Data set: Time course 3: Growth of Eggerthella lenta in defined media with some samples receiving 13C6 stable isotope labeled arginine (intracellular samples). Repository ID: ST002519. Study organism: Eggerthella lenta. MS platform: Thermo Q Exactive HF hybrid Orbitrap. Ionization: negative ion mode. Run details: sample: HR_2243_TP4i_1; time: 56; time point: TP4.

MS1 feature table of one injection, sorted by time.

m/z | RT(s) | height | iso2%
136.1266 | 576 | 2.9e4 | -
318.0164 | 576 | 2.7e4 | -
321.0386 | 576 | 1.7e4 | -
85.0044 | 576 | 1.7e4 | -
377.1272 | 576 | 1.7e4 | -
429.0987 | 576 | 1.4e4 | -
115.8975 | 576 | 1.4e4 | -
307.9844 | 576 | 1.3e4 | -
135.0299 | 577 | 9.1e4 | -
336.8877 | 577 | 7.5e4 | -
284.9161 | 577 | 5.9e4 | -
96.9659 | 577 | 4.5e4 | -
131.0350 | 577 | 2.0e4 | -
309.9848 | 577 | 1.5e4 | -
278.0857 | 577 | 1.3e4 | -
133.0143 | 578 | 7.0e4 | -
165.0406 | 578 | 5.6e4 | -
389.9687 | 578 | 3.8e4 | -
466.8022 | 578 | 2.8e4 | -
134.0176 | 578 | 2.4e4 | -
316.0910 | 578 | 2.3e4 | -
147.0299 | 578 | 1.7e4 | -
387.9734 | 579 | 7.9e4 | -
280.0432 | 579 | 3.7e4 | -
507.9321 | 579 | 2.2e4 | -
583.9277 | 579 | 2.0e4 | -
165.0193 | 579 | 1.4e4 | -
485.9505 | 579 | 4.4e4 | -
605.9101 | 579 | 2.1e4 | -
487.9459 | 579 | 1.9e4 | -
289.9965 | 579 | 1.7e4 | -
455.9610 | 579 | 1.3e4 | -
117.9287 | 580 | 1.6e5 | -
114.9341 | 580 | 7.4e4 | -
91.0189 | 580 | 5.3e4 | -
148.9188 | 580 | 4.6e4 | -
118.9269 | 580 | 4.0e4 | -
284.0302 | 580 | 3.6e4 | -
61.9972 | 580 | 3.4e4 | -
148.9390 | 580 | 1.9e4 | -
286.0258 | 580 | 1.6e4 | -
194.9943 | 580 | 1.6e4 | -
212.1295 | 580 | 1.4e4 | -
130.0510 | 581 | 1.6e5 | -
192.9290 | 581 | 1.6e5 | 37
146.9236 | 581 | 1.0e5 | -
90.9337 | 581 | 6.6e4 | -
336.0019 | 581 | 3.1e4 | -
92.9290 | 581 | 2.9e4 | -
91.0069 | 581 | 2.1e4 | -
145.0700 | 581 | 1.9e4 | -
208.1206 | 582 | 6.5e4 | -
132.8679 | 582 | 3.9e4 | -
306.0976 | 582 | 2.1e4 | -
262.9731 | 582 | 1.7e4 | -
231.9212 | 582 | 1.3e4 | -
212.1336 | 582 | 1.6e4 | -
198.8944 | 583 | 4.6e4 | -
400.1239 | 583 | 2.7e4 | -
194.9005 | 584 | 4.8e4 | -
357.0437 | 584 | 3.4e4 | -
446.8207 | 584 | 2.2e4 | -
154.9050 | 584 | 1.9e4 | -
115.9230 | 584 | 1.6e4 | -
90.9880 | 585 | 6.0e4 | -
61.9795 | 585 | 3.5e4 | -
231.8680 | 585 | 2.9e4 | -
296.8719 | 585 | 2.8e4 | -
348.8435 | 585 | 2.3e4 | -
259.8587 | 585 | 2.1e4 | -
200.8904 | 585 | 1.7e4 | -
368.8250 | 585 | 1.6e4 | -
456.8469 | 585 | 1.5e4 | -
118.0510 | 585 | 1.6e5 | -
248.9220 | 585 | 1.0e5 | -
197.8951 | 585 | 9.6e4 | -
362.8757 | 585 | 4.8e4 | -
210.9626 | 585 | 4.2e4 | -
231.9448 | 585 | 1.9e4 | -
117.0229 | 585 | 1.5e4 | -
158.0461 | 585 | 1.4e4 | -
318.8540 | 585 | 1.3e4 | -
266.8825 | 586 | 1.8e4 | -
115.9434 | 586 | 1.8e4 | -
257.0459 | 587 | 2.9e4 | -
355.0229 | 587 | 1.5e4 | -
96.9603 | 588 | 2.0e5 | -
363.8766 | 588 | 1.3e4 | -
116.9210 | 588 | 1.2e5 | -
178.8844 | 588 | 8.0e4 | -
179.8922 | 588 | 4.3e4 | -
316.8537 | 588 | 3.9e4 | -
149.9369 | 588 | 2.0e4 | -
447.8187 | 588 | 1.3e4 | -
247.0492 | 588 | 1.3e4 | -
96.9605 | 589 | 1.6e5 | -
112.9373 | 589 | 9.3e4 | -
181.9473 | 589 | 4.8e4 | -
414.8313 | 589 | 1.6e4 | -
117.9287 | 590 | 1.3e5 | -
96.9747 | 590 | 2.1e4 | -
298.2015 | 591 | 3.7e4 | -
396.1784 | 591 | 1.4e4 | -
146.9660 | 592 | 1.0e5 | -
299.2049 | 592 | 4.0e4 | -
242.9000 | 592 | 1.7e4 | -
397.1816 | 592 | 1.4e4 | -
118.0510 | 593 | 1.5e5 | -
130.0510 | 594 | 1.5e5 | -
606.0755 | 594 | 5.1e4 | -
434.9709 | 594 | 4.3e4 | -
607.0787 | 594 | 3.8e4 | -
98.9392 | 594 | 3.6e4 | -
151.9846 | 594 | 2.6e4 | -
193.9269 | 594 | 2.3e4 | -
265.1422 | 594 | 1.8e4 | -
117.0431 | 594 | 1.6e4 | -
204.9322 | 594 | 1.3e4 | -
260.9987 | 594 | 1.0e5 | -
358.9761 | 594 | 9.4e4 | -
120.0124 | 594 | 8.7e4 | -
590.0998 | 594 | 7.7e4 | -
338.9419 | 594 | 6.7e4 | -
589.0964 | 594 | 5.3e4 | -
456.9541 | 594 | 5.2e4 | -
591.1032 | 594 | 5.0e4 | -
242.0268 | 594 | 4.5e4 | -
554.9302 | 594 | 2.0e4 | -
390.9136 | 594 | 1.8e4 | -
157.9313 | 594 | 1.8e4 | -
145.9237 | 595 | 7.9e4 | -
212.1305 | 595 | 1.9e4 | -
212.0164 | 595 | 1.4e4 | -
336.9843 | 596 | 1.4e5 | -
99.9259 | 596 | 8.5e4 | -
595.0365 | 596 | 5.3e4 | -
186.9341 | 596 | 3.2e4 | -
185.9475 | 596 | 3.0e4 | -
358.9654 | 596 | 2.5e4 | -
171.9106 | 596 | 1.9e4 | -
115.8971 | 596 | 1.8e4 | -
237.8883 | 597 | 1.9e5 | -
97.9595 | 597 | 7.9e4 | -
176.9170 | 597 | 7.7e4 | -
314.8770 | 597 | 7.3e4 | -
336.8587 | 597 | 4.4e4 | -
314.8865 | 597 | 3.5e4 | -
251.9039 | 597 | 3.4e4 | -
346.8141 | 597 | 2.3e4 | -
251.8676 | 597 | 2.0e4 | -
143.9520 | 597 | 1.9e4 | -
456.9433 | 597 | 1.3e4 | -
235.8938 | 597 | 1.3e4 | -
179.8826 | 597 | 1.6e5 | -
229.9374 | 597 | 1.6e5 | 13
260.8396 | 597 | 1.6e5 | -
261.8357 | 597 | 1.2e5 | -
134.8947 | 597 | 1.2e5 | -
195.9271 | 597 | 1.1e5 | -
276.8424 | 597 | 8.6e4 | -
294.8624 | 597 | 8.3e4 | -
197.8857 | 597 | 7.9e4 | -
101.9338 | 597 | 7.9e4 | -
188.9417 | 597 | 6.7e4 | -
257.8454 | 597 | 6.6e4 | -
218.9052 | 597 | 4.4e4 | -
117.9192 | 597 | 4.4e4 | -
142.9290 | 597 | 4.2e4 | -
98.9393 | 597 | 4.1e4 | -
90.9885 | 597 | 4.0e4 | -
231.9972 | 597 | 3.6e4 | -
336.8687 | 597 | 3.6e4 | -
79.9573 | 597 | 3.2e4 | -
164.9476 | 597 | 2.9e4 | -
217.8541 | 597 | 2.8e4 | -
174.9376 | 597 | 2.4e4 | -
198.8808 | 597 | 2.2e4 | -
180.8828 | 597 | 2.0e4 | -
102.9320 | 597 | 1.8e4 | -
346.8241 | 597 | 1.6e4 | -
214.8596 | 597 | 1.3e4 | -
116.0584 | 597 | 1.3e4 | -
117.9250 | 597 | 1.3e4 | -
153.8686 | 598 | 3.9e4 | -
231.8690 | 598 | 3.0e4 | -
231.9210 | 598 | 1.9e4 | -
249.9423 | 598 | 1.3e4 | -
161.9137 | 599 | 1.3e5 | -
216.8539 | 599 | 1.2e5 | -
216.9189 | 599 | 1.2e5 | -
233.9301 | 599 | 7.9e4 | -
237.8977 | 599 | 5.3e4 | -
296.8203 | 599 | 4.9e4 | -
316.8443 | 599 | 2.9e4 | -
276.8518 | 599 | 2.8e4 | -
215.8690 | 599 | 2.7e4 | -
135.8948 | 599 | 1.7e4 | -
118.9242 | 599 | 1.6e4 | -
412.8718 | 599 | 1.6e4 | -
203.9369 | 599 | 1.4e4 | -
217.8660 | 599 | 1.3e4 | -
314.8961 | 600 | 7.8e4 | -
96.9416 | 600 | 4.2e4 | -
162.9139 | 600 | 1.7e4 | -
195.9060 | 600 | 1.7e4 | -
336.8781 | 600 | 2.5e4 | -
292.9143 | 600 | 1.3e4 | -
91.0193 | 601 | 5.6e4 | -
160.9356 | 601 | 4.2e4 | -
136.8917 | 601 | 4.1e4 | -
155.8657 | 601 | 2.5e4 | -
116.9520 | 601 | 2.2e4 | -
116.9306 | 601 | 2.1e4 | -
212.1333 | 601 | 1.5e4 | -
113.0075 | 601 | 1.3e4 | -
130.0510 | 602 | 1.6e5 | -
116.9210 | 602 | 1.4e5 | -
176.9361 | 602 | 9.1e4 | -
98.0249 | 602 | 8.3e4 | -
181.9378 | 602 | 5.1e4 | -
117.9287 | 603 | 1.2e5 | -
194.9060 | 603 | 1.0e5 | -
314.9058 | 603 | 7.5e4 | -
292.9237 | 603 | 5.7e4 | -
96.9526 | 603 | 3.6e4 | -
145.9418 | 603 | 1.4e4 | -
100.9260 | 603 | 1.3e4 | -
412.8841 | 603 | 4.1e4 | -
96.9879 | 603 | 3.1e4 | -
116.9528 | 603 | 1.5e4 | -
61.9977 | 604 | 2.1e4 | -
116.9056 | 604 | 1.9e4 | -
210.9502 | 605 | 2.0e4 | -
91.0070 | 605 | 2.0e4 | -
158.9787 | 606 | 1.5e5 | -
117.9287 | 606 | 1.3e5 | -
311.0017 | 606 | 1.2e5 | 8
216.9286 | 606 | 1.2e5 | -
213.8800 | 606 | 5.1e4 | -
336.8879 | 606 | 3.3e4 | -
284.9161 | 606 | 3.2e4 | -
425.0811 | 606 | 2.3e4 | -
266.8825 | 606 | 1.3e4 | -
78.9591 | 607 | 2.0e5 | -
294.8716 | 607 | 2.9e4 | -
189.9318 | 607 | 2.2e4 | -
160.9762 | 607 | 2.4e4 | -
368.0597 | 607 | 2.2e4 | -
434.8660 | 607 | 1.5e4 | -
236.8876 | 608 | 1.5e4 | -
118.0510 | 609 | 1.2e5 | -
130.0510 | 609 | 1.2e5 | -
91.0004 | 609 | 2.0e4 | -
113.9263 | 610 | 6.9e4 | -
91.0194 | 610 | 5.0e4 | -
96.9870 | 610 | 3.1e4 | -
115.9433 | 610 | 2.2e4 | -
215.8769 | 610 | 2.1e4 | -
91.0004 | 610 | 1.9e4 | -
159.9792 | 610 | 2.1e4 | -
346.8434 | 610 | 1.4e4 | -
596.1667 | 611 | 1.8e4 | -
596.6677 | 612 | 3.8e4 | -
177.9032 | 612 | 1.8e4 | -
111.0201 | 614 | 1.3e5 | -
112.9635 | 614 | 1.3e4 | -
181.9473 | 614 | 5.2e4 | -
91.0002 | 614 | 1.8e4 | -
316.8538 | 615 | 3.5e4 | -
154.9283 | 615 | 1.3e4 | -
101.9338 | 616 | 4.4e4 | -
61.9793 | 619 | 2.7e4 | -
116.9961 | 619 | 1.3e4 | -
118.0510 | 620 | 1.2e5 | -
201.9063 | 621 | 2.1e4 | -
96.9718 | 622 | 2.4e4 | -
91.0199 | 625 | 5.2e4 | -
102.0197 | 626 | 1.0e5 | -
117.9287 | 626 | 7.8e4 | -
130.0510 | 627 | 1.3e5 | -
89.0246 | 628 | 2.0e5 | -
117.9287 | 629 | 8.4e4 | -
212.1311 | 629 | 1.4e4 | -
278.8991 | 629 | 3.6e4 | -
378.8680 | 629 | 1.5e4 | -
346.8866 | 629 | 1.5e4 | -
130.0510 | 630 | 1.3e5 | -
129.9364 | 630 | 2.3e4 | -
326.8527 | 630 | 2.0e4 | -
310.8800 | 630 | 2.0e4 | -
174.9980 | 631 | 2.0e4 | -
294.9152 | 631 | 1.9e4 | -
243.9179 | 631 | 1.5e4 | -
164.9273 | 631 | 1.4e4 | -
322.8871 | 631 | 1.3e4 | -
96.9719 | 632 | 1.8e4 | -
304.9145 | 633 | 4.6e4 | -
90.9885 | 633 | 4.3e4 | -
146.9614 | 633 | 4.0e4 | -
91.0077 | 633 | 2.0e4 | -
223.9087 | 633 | 1.6e4 | -
130.0510 | 634 | 1.3e5 | -
226.9278 | 634 | 8.3e4 | -
248.9097 | 634 | 3.9e4 | -
178.9491 | 634 | 3.7e4 | -
61.9797 | 634 | 2.0e4 | -
96.9528 | 634 | 1.8e4 | -
320.8866 | 635 | 4.5e4 | -
91.0056 | 635 | 4.5e4 | -
246.8867 | 635 | 1.5e4 | -
394.8403 | 635 | 1.5e4 | -
118.0510 | 636 | 1.1e5 | -
242.9437 | 637 | 5.6e4 | -
191.9465 | 637 | 2.6e4 | -
174.9995 | 637 | 2.2e4 | -
372.9018 | 637 | 1.9e4 | -
96.9879 | 637 | 1.9e4 | -
212.1309 | 637 | 1.4e4 | -
89.0247 | 637 | 1.8e5 | -
117.9287 | 637 | 7.2e4 | -
208.9171 | 637 | 2.1e4 | -
192.9002 | 637 | 1.7e4 | -
91.0193 | 639 | 5.0e4 | -
174.9128 | 641 | 1.8e4 | -
316.8973 | 643 | 2.0e4 | -
129.9758 | 644 | 6.4e4 | -
163.8975 | 644 | 2.8e4 | -
174.9154 | 644 | 1.8e4 | -
212.0208 | 644 | 1.4e4 | -
130.0510 | 644 | 1.4e5 | -
100.9337 | 644 | 1.4e5 | -
111.0201 | 644 | 1.3e5 | -
118.0510 | 644 | 1.1e5 | -
96.9529 | 648 | 1.6e4 | -
388.8745 | 649 | 1.8e4 | -
310.9314 | 649 | 1.7e4 | -
202.9291 | 650 | 4.2e4 | -
90.9884 | 654 | 4.3e4 | -
130.0510 | 656 | 1.3e5 | -
118.0510 | 658 | 1.1e5 | -
146.9686 | 658 | 1.4e4 | -
212.0173 | 658 | 1.3e4 | -
285.9088 | 660 | 2.8e4 | -
96.9713 | 660 | 1.5e4 | -
146.9612 | 661 | 1.9e4 | -
130.0510 | 662 | 1.3e5 | -
111.0201 | 662 | 1.2e5 | -
118.0510 | 662 | 1.1e5 | -
129.0558 | 662 | 9.6e4 | -
100.9337 | 662 | 9.0e4 | -
130.0510 | 668 | 1.4e5 | -
111.0201 | 668 | 1.3e5 | -
146.9611 | 670 | 1.5e4 | -
96.9602 | 674 | 6.2e4 | -
91.0193 | 674 | 4.4e4 | -
61.9971 | 674 | 2.3e4 | -
146.9980 | 674 | 1.4e4 | -
130.0510 | 675 | 1.4e5 | -
144.0455 | 677 | 1.8e4 | -
96.9529 | 678 | 1.3e4 | -
91.0201 | 679 | 5.1e4 | -
87.0089 | 679 | 4.1e4 | -
146.9994 | 679 | 1.5e4 | -
118.0510 | 682 | 1.0e5 | -
129.0558 | 687 | 1.1e5 | -
61.9794 | 690 | 2.3e4 | -
116.9958 | 690 | 1.3e4 | -
91.0083 | 691 | 1.4e4 | -
91.0004 | 693 | 1.5e4 | -
130.0510 | 693 | 1.5e5 | -
111.0201 | 693 | 1.4e5 | -
129.0558 | 693 | 1.2e5 | -
98.0248 | 693 | 8.5e4 | -
91.0194 | 693 | 4.7e4 | -
121.0295 | 693 | 4.4e4 | -
87.0088 | 693 | 4.1e4 | -
117.0422 | 693 | 1.5e4 | -
212.1313 | 695 | 1.3e4 | -
61.9799 | 697 | 1.5e4 | -
118.0510 | 699 | 1.1e5 | -
98.0248 | 700 | 7.6e4 | -
91.0004 | 700 | 1.9e4 | -
111.0201 | 701 | 1.5e5 | -
102.0197 | 701 | 1.0e5 | -
91.0058 | 702 | 3.2e4 | -
207.9762 | 702 | 2.3e4 | -
130.0510 | 704 | 1.5e5 | -
90.9877 | 704 | 5.0e4 | -
146.9325 | 704 | 1.5e4 | -
212.0187 | 704 | 1.4e4 | -
112.9631 | 704 | 1.3e4 | -
91.0196 | 706 | 4.4e4 | -
146.9687 | 713 | 2.2e4 | -
129.0558 | 717 | 1.4e5 | -
212.1333 | 717 | 1.5e4 | -
